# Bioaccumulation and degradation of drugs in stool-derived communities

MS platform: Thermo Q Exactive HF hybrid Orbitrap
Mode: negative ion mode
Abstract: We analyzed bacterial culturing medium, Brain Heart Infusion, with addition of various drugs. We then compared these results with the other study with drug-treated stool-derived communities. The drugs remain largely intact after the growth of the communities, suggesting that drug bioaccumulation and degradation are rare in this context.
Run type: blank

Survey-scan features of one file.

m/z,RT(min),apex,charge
185.0026,1.05,3.7e4,-
103.9194,1.05,3.6e4,-
425.0255,1.05,3.2e4,-
126.0189,1.06,3.6e4,-
191.9280,1.06,4.5e4,-
118.0403,1.06,3.1e4,-
252.9942,1.06,3.1e4,-
215.0510,1.06,3.1e4,-
255.0070,1.06,2.8e4,-
129.9356,1.06,9.0e4,-
261.0982,1.06,4.8e4,-
299.0326,1.06,3.6e4,-
242.9897,1.06,3.5e4,-
293.0063,1.06,3.2e4,-
189.0765,1.06,3.2e4,-
260.9165,1.06,2.5e4,-
130.0841,1.06,2.3e4,-
102.9311,1.07,3.1e4,-
383.0343,1.07,3.0e4,-
329.0433,1.07,2.8e4,-
411.0287,1.07,2.4e4,-
276.0179,1.07,1.1e5,-
289.0289,1.07,3.5e4,-
225.0879,1.07,3.4e4,-
192.9925,1.07,3.4e4,-
387.8428,1.07,3.1e4,-
357.0000,1.07,2.9e4,-
140.9962,1.07,2.9e4,-
212.9105,1.08,3.2e4,-
359.0334,1.08,2.6e4,-
110.0240,1.08,4.0e4,-
118.9261,1.08,2.5e4,-
94.0290,1.09,2.5e4,-
275.9062,1.09,3.7e4,-
124.9543,1.09,3.7e4,-
145.9302,1.09,3.1e4,-
581.5267,1.10,3.9e4,-
231.0069,1.10,3.7e4,-
200.0926,1.10,3.1e4,-
198.0180,1.10,3.0e4,-
169.0864,1.10,2.9e4,-
339.0268,1.10,2.9e4,-
98.9060,1.10,2.6e4,-
117.9183,1.10,2.5e4,-
286.9963,1.10,4.9e4,-
249.0190,1.10,4.5e4,-
336.9933,1.10,3.7e4,-
61.0093,1.10,3.5e4,-
433.0122,1.10,3.3e4,-
401.0059,1.10,3.2e4,-
152.0347,1.10,2.8e4,-
183.0071,1.10,2.8e4,-
421.0125,1.10,2.7e4,-
173.9257,1.11,2.4e5,-
315.8335,1.11,1.1e5,-
265.8774,1.11,5.1e4,-
127.0506,1.11,4.5e4,-
103.9194,1.11,4.5e4,-
345.0178,1.11,3.9e4,-
120.9899,1.11,3.5e4,-
261.0179,1.11,3.4e4,-
112.0396,1.11,3.2e4,-
435.0278,1.11,3.1e4,-
235.9086,1.11,2.9e4,-
298.9431,1.11,2.8e4,-
265.8508,1.11,2.8e4,-
296.9988,1.11,4.0e4,-
451.0397,1.11,3.6e4,-
387.0101,1.11,3.3e4,-
375.8447,1.11,3.3e4,-
399.0462,1.11,3.3e4,-
393.0189,1.11,3.0e4,-
187.0383,1.11,3.0e4,-
312.1721,1.11,3.0e4,-
212.9158,1.11,2.9e4,-
417.0183,1.11,2.8e4,-
82.9533,1.12,2.9e4,-
245.1032,1.12,2.6e4,-
187.0021,1.13,2.8e4,-
82.0402,1.13,2.8e4,-
283.0014,1.14,4.9e4,-
356.9997,1.14,3.9e4,-
373.0317,1.14,3.0e4,-
377.0246,1.14,2.9e4,-
248.9990,1.14,2.8e4,-
391.0227,1.14,2.7e4,-
200.9497,1.14,3.9e4,-
225.0155,1.14,3.8e4,-
327.8593,1.14,3.5e4,-
325.0309,1.14,3.4e4,-
100.9526,1.14,3.3e4,-
143.8645,1.14,3.2e4,-
449.0436,1.14,3.2e4,-
185.0025,1.14,3.1e4,-
407.0343,1.14,3.0e4,-
465.0186,1.14,2.8e4,-
192.9326,1.14,2.4e4,-
127.0030,1.15,8.5e4,-
375.0279,1.15,3.1e4,-
242.9072,1.15,2.9e4,-
